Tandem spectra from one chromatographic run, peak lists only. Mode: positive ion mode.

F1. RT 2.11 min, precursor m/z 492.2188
101.022 10
136.039 8
154.050 9
164.036 8
171.077 22
181.059 7
182.045 88
183.048 14
183.151 7
199.071 7
221.058 7
229.154 100
230.158 16
263.069 15

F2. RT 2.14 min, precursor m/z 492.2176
101.024 7
154.052 7
164.036 12
171.077 19
181.061 7
182.045 74
183.048 7
183.148 10
199.070 6
229.155 100
230.157 19
246.044 9
247.127 6
263.069 10

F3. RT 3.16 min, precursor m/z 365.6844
86.099 23
110.073 91
116.070 33
120.081 100
121.083 38
129.102 32
175.122 37
176.107 22
195.110 29
215.140 42
221.131 27
244.130 29
255.145 24
263.138 27

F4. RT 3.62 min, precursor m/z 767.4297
183.149 36
211.144 47
212.103 100
229.155 28
244.129 24
309.153 17
326.205 21
328.224 92
329.226 20
422.239 22
440.248 27
539.317 97
540.322 23
767.425 21

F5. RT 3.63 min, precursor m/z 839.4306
155.081 27
183.149 17
230.114 22
231.099 19
245.128 18
252.134 18
337.224 87
365.219 100
397.209 18
594.324 61
595.313 66
596.311 23
609.339 31
839.439 92

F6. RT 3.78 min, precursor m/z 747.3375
129.102 7
147.113 11
226.155 15
232.063 9
244.166 100
245.168 11
329.116 4
357.111 31
358.113 5
360.192 6
488.286 5
747.337 94

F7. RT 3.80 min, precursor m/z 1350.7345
155.082 6
215.139 9
229.156 81
230.158 8
302.150 8
376.224 9
385.244 10
437.203 11
530.298 100
531.301 34
550.288 12
581.367 7
607.310 9
821.440 10

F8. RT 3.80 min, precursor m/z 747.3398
129.102 8
147.113 11
226.156 12
232.064 6
244.167 100
245.169 14
329.117 5
357.112 32
358.115 5
360.193 4
747.339 78

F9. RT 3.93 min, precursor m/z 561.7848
116.072 17
120.083 22
136.076 96
137.078 16
211.145 21
217.131 50
229.154 19
230.114 22
235.145 55
263.140 100
264.144 59
314.172 37
360.193 57
361.194 84

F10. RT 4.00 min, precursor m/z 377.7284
120.082 7
169.133 99
170.137 8
171.151 7
183.152 5
184.143 5
195.113 5
197.129 100
198.133 12
233.188 5
263.139 12
296.196 60
297.199 8
367.269 6

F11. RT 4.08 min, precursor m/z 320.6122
110.071 35
111.077 28
121.990 30
136.009 54
172.029 30
178.138 27
214.066 30
249.085 30
251.096 40
260.015 38
273.093 35
274.099 100
299.044 49
301.088 37

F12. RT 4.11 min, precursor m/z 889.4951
217.138 14
229.159 24
245.132 12
263.143 10
286.180 12
337.228 11
365.225 12
383.235 100
384.238 21
480.289 11
627.360 34
628.362 13
887.480 18
889.495 26

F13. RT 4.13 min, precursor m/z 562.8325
120.084 78
171.152 100
195.117 43
199.111 67
199.148 37
217.137 76
227.107 67
229.123 45
245.131 78
342.186 79
344.188 64
427.278 40
455.272 70
472.299 52

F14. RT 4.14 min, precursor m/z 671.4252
120.083 11
169.137 10
217.138 15
229.158 12
245.132 20
263.144 58
279.175 16
342.188 9
360.199 60
361.201 15
376.231 20
473.284 100
474.287 33
475.288 9

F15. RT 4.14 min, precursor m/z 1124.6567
230.120 20
342.186 19
454.234 13
455.266 14
472.253 16
583.336 39
584.334 21
682.404 16
781.475 58
782.483 26
783.485 15
926.516 98
927.519 39
1124.659 100

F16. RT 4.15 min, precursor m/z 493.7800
116.073 87
120.081 21
127.089 21
136.079 100
155.085 53
183.151 50
217.137 54
235.148 36
240.175 25
245.135 42
252.140 25
263.145 19
337.232 53
399.210 25

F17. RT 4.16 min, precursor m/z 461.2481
110.074 100
111.074 31
133.034 34
150.061 31
155.094 47
181.101 42
235.125 75
259.137 47
266.129 88
278.153 58
314.658 45
315.159 38
363.185 73
408.189 33

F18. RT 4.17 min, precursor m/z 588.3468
120.083 5
136.076 7
183.152 12
211.149 12
217.136 8
229.160 5
245.132 6
334.178 6
342.246 8
392.224 7
445.288 13
491.291 17
492.295 9
588.347 100

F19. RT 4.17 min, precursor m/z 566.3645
116.074 39
120.083 10
169.138 100
183.153 19
197.132 86
211.148 28
213.127 21
215.141 10
229.139 11
229.159 10
230.119 19
255.172 23
312.197 26
360.199 12

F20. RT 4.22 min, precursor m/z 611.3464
116.069 34
120.079 21
136.078 26
169.135 31
183.148 28
197.128 29
217.130 35
229.155 30
245.115 100
255.110 21
296.197 32
326.206 25
555.327 22
584.317 21

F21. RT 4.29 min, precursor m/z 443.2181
110.072 100
116.072 38
120.082 26
129.100 39
147.078 17
182.110 16
211.087 17
235.130 16
247.110 16
248.150 23
263.135 29
266.166 24
377.199 21
395.200 25

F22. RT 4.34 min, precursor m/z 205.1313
84.009 12
89.046 13
91.055 12
103.056 13
105.070 100
110.070 11
111.096 10
115.051 11
116.049 22
116.075 11
128.048 12
130.059 10
144.043 55
161.069 11

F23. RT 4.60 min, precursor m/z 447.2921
110.071 13
116.071 10
144.078 12
149.115 10
152.081 8
169.078 11
169.135 7
197.134 11
267.122 17
272.116 7
285.183 6
288.151 7
366.100 9
447.290 100

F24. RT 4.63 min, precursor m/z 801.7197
120.081 94
136.076 58
199.075 29
213.125 37
229.151 57
244.134 41
387.212 100
415.178 35
480.752 50
494.245 74
494.747 66
495.253 34
501.202 33
658.801 31

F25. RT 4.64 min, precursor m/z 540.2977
110.073 14
169.134 25
181.097 33
194.093 56
197.126 16
215.142 19
222.088 64
229.153 23
280.166 18
377.215 17
402.177 100
403.180 26
404.177 15
487.267 22

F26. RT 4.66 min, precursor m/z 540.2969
86.097 14
110.071 15
127.087 9
169.134 18
181.097 36
194.093 50
195.096 10
222.088 61
223.092 10
280.165 11
377.220 10
402.176 100
403.178 27
487.267 10

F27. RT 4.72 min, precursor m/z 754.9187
86.096 41
129.101 38
187.145 47
197.127 34
215.138 100
227.107 38
229.158 19
263.138 20
310.210 72
326.205 20
328.219 22
342.200 19
344.181 37
365.217 29

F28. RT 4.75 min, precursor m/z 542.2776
116.071 37
136.075 38
155.080 100
183.149 66
187.107 42
213.087 40
217.130 42
229.155 40
245.131 36
252.135 49
337.219 38
365.213 34
399.200 33
475.216 41

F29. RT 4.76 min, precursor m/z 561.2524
217.123 22
229.155 28
299.150 27
360.193 34
394.194 62
430.186 22
441.212 39
441.712 28
475.728 35
512.735 26
525.260 100
525.760 59
526.261 24
561.252 99

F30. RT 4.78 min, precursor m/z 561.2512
263.133 42
374.178 33
382.167 32
391.681 32
394.191 29
430.682 36
441.213 84
441.718 35
475.720 35
498.732 38
525.255 53
525.761 36
526.258 29
561.246 100

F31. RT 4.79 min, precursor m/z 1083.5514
88.049 19
213.102 15
312.158 15
337.224 22
360.188 22
365.217 19
473.264 18
475.222 21
609.349 16
693.778 15
719.342 16
1055.545 25
1056.538 25
1083.545 100

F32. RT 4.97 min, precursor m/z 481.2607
110.072 13
172.096 15
188.072 11
194.142 8
211.120 9
232.887 9
267.100 9
302.151 11
305.133 9
326.107 9
348.155 9
351.655 8
414.048 9
481.261 100

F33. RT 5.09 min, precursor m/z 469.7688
110.071 100
111.073 47
144.067 41
197.103 75
266.133 38
271.139 39
272.120 45
280.229 76
290.128 42
325.159 81
337.247 45
353.158 60
370.179 35
463.206 34

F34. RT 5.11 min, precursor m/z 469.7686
110.072 100
144.065 28
155.093 23
179.093 20
197.103 27
225.098 39
255.098 38
270.242 20
271.140 24
272.123 28
280.227 40
325.163 38
353.157 26
391.172 19

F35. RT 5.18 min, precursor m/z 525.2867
84.055 13
156.075 10
172.098 15
244.172 14
245.945 11
264.174 12
285.068 11
331.113 12
352.110 11
373.450 11
388.053 12
412.190 11
512.210 17
525.285 100

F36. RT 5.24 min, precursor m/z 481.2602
116.068 9
174.130 7
196.058 7
204.949 6
226.124 7
230.802 7
252.147 7
262.939 6
288.962 7
313.697 6
323.232 6
327.949 7
411.380 8
481.263 100

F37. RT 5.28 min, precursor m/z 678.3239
116.072 13
183.150 55
184.152 22
211.144 68
212.147 11
258.052 29
325.129 100
326.132 13
326.206 23
327.213 10
353.125 49
354.129 16
450.174 17
451.177 16

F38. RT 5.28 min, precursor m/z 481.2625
87.043 20
95.053 13
121.062 14
172.096 16
192.064 13
225.007 14
238.097 18
241.140 13
244.122 17
266.124 32
267.129 15
283.142 14
407.683 14
481.261 100

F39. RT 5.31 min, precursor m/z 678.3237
116.070 10
183.150 56
184.151 9
211.145 40
229.156 11
240.042 11
258.050 25
269.063 5
325.129 100
326.134 15
326.207 14
353.123 50
354.129 10
450.177 10

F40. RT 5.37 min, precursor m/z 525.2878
82.947 9
120.079 10
185.153 9
199.143 9
211.146 9
266.139 9
295.107 10
296.926 10
306.163 10
395.842 9
404.479 10
411.110 9
510.273 9
525.288 100

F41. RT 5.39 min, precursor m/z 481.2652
135.089 11
145.072 9
161.099 22
172.098 11
181.019 9
183.149 9
188.068 19
191.187 11
194.189 13
212.050 9
266.155 10
291.980 9
479.217 10
481.261 100

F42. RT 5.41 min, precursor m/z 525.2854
102.055 7
120.087 8
123.091 8
123.893 7
136.159 7
172.097 14
202.023 7
244.125 7
267.975 7
316.108 8
338.668 7
366.005 7
523.258 7
525.286 100

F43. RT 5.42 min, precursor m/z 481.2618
126.124 8
149.011 8
154.096 9
159.038 8
161.093 10
172.096 18
188.070 11
262.011 8
268.101 8
288.185 9
339.001 8
343.846 8
369.700 8
481.260 100

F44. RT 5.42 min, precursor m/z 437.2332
87.946 9
95.068 10
121.099 9
129.120 9
146.058 10
156.148 11
204.992 10
206.012 9
222.943 10
233.190 12
249.051 9
264.078 9
283.125 10
437.236 100

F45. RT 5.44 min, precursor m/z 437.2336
87.044 15
90.903 13
151.166 13
154.161 13
158.082 25
178.051 13
224.093 14
242.018 12
247.179 13
249.070 12
252.147 14
259.002 12
355.188 12
437.235 100

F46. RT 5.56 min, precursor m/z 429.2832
130.070 5
132.082 5
133.067 7
158.079 6
199.079 6
215.135 6
240.078 6
248.158 5
285.143 6
319.689 5
387.235 6
388.245 8
393.063 5
429.281 100

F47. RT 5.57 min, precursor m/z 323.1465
84.081 14
158.062 16
163.031 13
185.076 15
203.105 14
207.035 13
215.032 15
229.072 17
255.987 15
260.013 17
278.025 26
280.142 19
308.037 23
323.146 100

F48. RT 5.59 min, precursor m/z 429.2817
95.060 4
103.059 8
133.068 6
134.070 5
182.998 5
186.042 7
218.090 6
240.148 5
281.125 5
302.899 5
338.851 5
385.177 5
387.234 11
429.282 100

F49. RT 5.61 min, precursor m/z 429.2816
133.063 22
173.080 10
173.106 13
183.154 10
211.943 10
219.098 10
229.096 11
245.074 10
267.149 10
324.283 12
332.688 10
367.144 12
387.238 16
429.280 100

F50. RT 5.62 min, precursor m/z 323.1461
111.930 10
136.932 7
140.972 6
174.075 9
207.149 7
215.091 10
233.106 7
245.992 14
251.122 27
257.127 6
260.013 17
278.022 8
281.165 6
323.148 100

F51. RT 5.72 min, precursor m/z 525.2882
101.065 9
172.097 8
215.062 8
240.115 9
280.143 13
317.124 8
322.067 8
345.159 8
404.190 8
432.669 10
436.282 8
457.106 10
486.993 8
525.289 100

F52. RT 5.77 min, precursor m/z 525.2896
84.081 7
137.058 6
147.117 7
172.099 11
176.052 7
207.054 7
233.127 8
299.140 6
381.153 6
411.093 7
416.002 7
441.701 6
472.288 7
525.286 100

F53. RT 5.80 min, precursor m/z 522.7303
86.104 23
98.977 26
126.056 39
133.084 26
138.055 100
168.065 52
170.996 27
182.034 25
186.079 54
204.087 26
216.979 23
259.136 22
284.076 40
517.261 76

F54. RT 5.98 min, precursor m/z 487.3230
99.045 6
101.021 6
116.072 6
169.060 5
172.097 9
180.952 5
208.889 6
218.166 6
230.986 6
240.101 5
336.761 6
445.268 11
446.280 7
487.322 100

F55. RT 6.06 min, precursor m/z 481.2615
87.057 9
107.059 10
159.083 14
163.043 9
172.094 25
179.120 9
246.959 9
252.131 10
254.102 13
275.112 10
294.045 9
315.165 10
369.265 12
481.263 100

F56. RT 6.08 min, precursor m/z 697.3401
121.081 13
144.076 12
187.141 13
191.031 11
315.103 10
336.652 12
427.163 11
438.185 14
446.040 13
488.130 13
496.151 11
524.684 10
535.290 13
697.338 100

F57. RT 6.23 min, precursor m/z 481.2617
86.096 8
110.979 8
111.978 8
112.111 8
177.065 7
182.031 7
199.117 8
258.071 9
283.025 7
296.224 8
365.773 7
388.202 7
453.162 7
481.262 100

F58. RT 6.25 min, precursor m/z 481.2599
87.046 9
129.104 13
132.047 10
172.095 17
175.115 9
187.115 9
219.213 8
243.898 8
257.111 8
277.988 9
286.160 8
401.967 8
423.256 8
481.261 100

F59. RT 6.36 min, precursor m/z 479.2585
87.046 69
114.089 66
129.104 67
144.991 76
148.097 70
165.045 71
254.106 89
263.038 100
268.150 89
300.085 66
331.677 92
340.160 71
353.173 79
443.202 78

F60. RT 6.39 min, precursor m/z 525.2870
98.986 9
129.104 8
136.061 21
268.033 7
301.078 8
323.164 14
334.718 8
335.156 8
340.162 7
348.012 9
430.044 8
469.230 7
481.456 7
525.288 100

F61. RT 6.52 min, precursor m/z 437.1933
102.055 19
111.113 19
130.088 27
130.111 19
134.077 32
137.097 23
150.059 19
164.999 19
228.056 20
261.150 23
327.125 20
369.333 22
435.169 22
437.192 100

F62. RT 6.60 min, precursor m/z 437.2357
84.958 12
87.048 11
109.103 12
135.020 14
149.016 10
156.034 11
193.196 10
219.019 10
275.146 11
288.995 10
343.201 10
355.211 11
366.135 11
437.236 100

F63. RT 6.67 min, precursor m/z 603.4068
84.084 13
171.004 12
266.155 14
276.145 12
277.147 13
321.201 12
342.174 13
351.112 11
372.188 11
470.501 12
485.849 13
553.214 12
565.815 14
603.408 100

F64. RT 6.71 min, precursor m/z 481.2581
81.073 7
147.059 7
156.106 6
172.095 13
172.988 7
189.093 6
190.126 8
254.101 9
313.052 6
313.198 7
319.142 7
321.173 6
479.273 8
481.261 100

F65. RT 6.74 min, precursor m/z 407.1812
107.089 14
111.071 17
135.124 17
140.983 14
148.078 13
172.030 14
212.090 15
273.107 15
296.149 25
308.822 13
345.188 18
345.219 16
346.172 15
407.182 100

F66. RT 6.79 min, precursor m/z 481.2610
87.045 11
162.136 8
190.117 11
212.029 8
213.096 8
245.129 8
271.113 8
301.022 7
304.155 10
326.165 7
326.987 7
329.163 7
331.196 9
481.259 100

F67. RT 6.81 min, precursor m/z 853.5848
108.042 11
181.027 10
184.035 12
226.947 9
303.196 9
327.093 20
394.316 9
408.241 12
500.553 10
509.882 12
534.142 10
707.454 9
735.322 9
853.588 100

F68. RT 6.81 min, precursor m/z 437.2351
155.092 6
172.119 6
173.072 6
196.052 6
212.086 5
234.148 5
248.070 5
292.163 6
311.160 7
331.229 6
397.453 5
405.180 6
406.251 6
437.234 100

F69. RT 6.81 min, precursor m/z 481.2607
98.057 8
110.076 7
116.077 6
124.993 7
130.052 7
158.082 7
164.914 7
172.098 21
228.137 7
238.122 7
261.156 7
282.146 6
295.183 8
481.261 100

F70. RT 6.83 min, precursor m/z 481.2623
106.061 8
125.077 8
137.137 7
172.099 13
180.065 8
211.021 7
211.153 8
254.100 9
278.976 7
293.207 10
298.095 8
322.167 7
365.728 7
481.262 100

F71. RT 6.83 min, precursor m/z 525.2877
96.082 10
100.077 9
130.086 12
172.101 14
187.119 9
254.098 10
266.950 10
292.075 8
293.122 9
333.170 9
352.170 11
397.243 8
457.288 8
525.287 100

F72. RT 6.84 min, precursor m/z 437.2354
109.063 11
130.088 12
144.099 10
158.087 11
158.960 12
160.102 11
175.016 11
177.096 12
234.117 12
325.197 12
415.490 12
417.258 13
425.743 12
437.236 100

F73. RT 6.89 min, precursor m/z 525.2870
73.969 8
127.041 10
136.060 12
149.093 8
175.002 8
211.998 8
254.099 8
278.021 8
323.128 8
354.233 8
357.198 8
374.108 9
418.228 8
525.290 100

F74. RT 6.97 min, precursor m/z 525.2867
136.061 19
164.932 11
167.037 10
172.095 21
217.893 10
223.143 12
257.092 9
278.081 9
282.159 10
296.080 10
343.252 9
504.220 9
523.270 11
525.287 100

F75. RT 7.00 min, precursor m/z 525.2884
119.084 11
136.064 15
164.925 18
205.128 12
234.146 14
247.996 11
254.097 13
286.016 11
311.195 12
320.009 12
324.229 12
421.716 12
481.072 11
525.288 100

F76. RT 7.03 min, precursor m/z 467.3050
97.024 11
110.950 11
172.097 23
176.153 9
178.060 11
195.096 9
227.042 10
260.122 10
277.173 9
282.146 10
313.091 9
414.287 11
426.140 10
467.307 100

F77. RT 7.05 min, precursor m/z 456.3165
89.061 99
117.095 51
140.069 54
142.948 54
149.096 54
158.084 100
177.122 54
189.022 71
230.992 55
240.083 55
331.208 82
388.962 54
389.244 82
447.295 68

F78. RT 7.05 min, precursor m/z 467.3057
119.094 11
140.067 10
172.094 14
209.107 10
212.090 10
232.144 10
309.101 10
313.214 11
365.142 12
389.244 19
393.195 10
411.210 10
442.356 10
467.308 100

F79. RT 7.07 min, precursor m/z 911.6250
159.053 4
199.098 4
219.154 4
332.873 4
372.084 4
400.979 4
422.230 4
453.327 5
458.058 4
566.562 4
598.419 4
606.273 4
869.615 5
911.627 100

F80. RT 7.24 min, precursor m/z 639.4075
136.075 10
141.127 9
164.919 10
172.092 10
254.105 9
286.914 9
301.144 10
311.127 9
363.291 9
365.126 16
398.194 10
407.317 9
514.277 9
639.404 100

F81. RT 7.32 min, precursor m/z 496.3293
98.023 4
149.135 5
160.052 5
175.136 5
203.121 4
212.108 5
234.075 5
254.111 4
294.919 4
352.096 4
389.256 6
447.301 6
460.820 5
496.329 100

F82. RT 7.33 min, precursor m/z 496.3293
132.049 3
137.135 3
140.068 6
172.095 7
215.932 4
240.086 3
263.132 4
276.161 4
301.141 3
433.091 3
437.227 5
455.196 3
494.256 4
496.330 100

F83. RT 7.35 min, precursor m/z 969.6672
86.098 6
133.084 6
142.076 5
201.134 5
259.914 4
301.138 5
331.960 5
465.290 4
649.109 4
669.304 5
720.248 4
726.867 5
967.325 6
969.668 100

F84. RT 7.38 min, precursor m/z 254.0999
87.044 28
95.086 16
98.062 12
105.067 18
112.115 14
131.086 19
135.117 12
172.097 36
173.132 28
184.033 17
185.133 17
186.136 15
213.036 100
214.043 16

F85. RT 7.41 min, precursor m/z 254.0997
47.022 8
87.048 16
115.968 9
132.993 7
146.072 9
172.097 12
179.080 9
184.032 14
190.092 10
213.037 100
214.040 17
215.034 8
239.048 11
241.058 7

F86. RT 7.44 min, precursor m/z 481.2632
138.053 7
172.101 14
178.124 6
182.056 7
195.066 6
254.095 6
262.179 7
309.273 15
325.208 6
326.974 6
390.085 7
421.994 7
438.203 7
481.262 100

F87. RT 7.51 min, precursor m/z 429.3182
69.946 4
87.044 4
172.097 5
186.120 5
230.129 4
247.072 4
265.157 4
271.055 4
311.160 4
311.292 22
343.226 5
353.172 7
374.235 5
429.318 100

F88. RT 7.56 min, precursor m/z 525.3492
136.063 3
148.987 3
172.096 11
183.152 3
254.098 4
297.241 9
316.216 4
380.022 3
389.202 3
389.249 6
505.338 3
506.337 4
523.275 4
525.351 100

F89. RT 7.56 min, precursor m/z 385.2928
98.070 15
111.028 11
153.096 13
164.111 11
172.064 12
172.094 20
193.031 12
223.133 12
226.097 11
293.140 11
315.202 16
316.188 16
360.886 11
385.290 100

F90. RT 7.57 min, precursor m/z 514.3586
117.091 35
139.069 18
175.129 17
212.091 18
297.237 23
313.201 35
331.209 45
389.250 81
390.251 36
445.274 17
447.291 100
448.292 28
505.330 51
506.336 21

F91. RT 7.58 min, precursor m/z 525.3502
172.098 6
207.104 2
230.090 2
252.139 2
297.239 5
331.208 4
343.222 2
389.251 5
412.029 2
414.879 2
447.284 3
523.263 4
523.678 2
525.349 100

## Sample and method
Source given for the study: environmental samples
Instrument: maXis
Preparation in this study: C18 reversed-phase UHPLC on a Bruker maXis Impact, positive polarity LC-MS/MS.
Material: bacterial isolate
Setting: cave
Data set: Cave Bacteria Metabolic Profiling
Keywords: Cave Bacteria
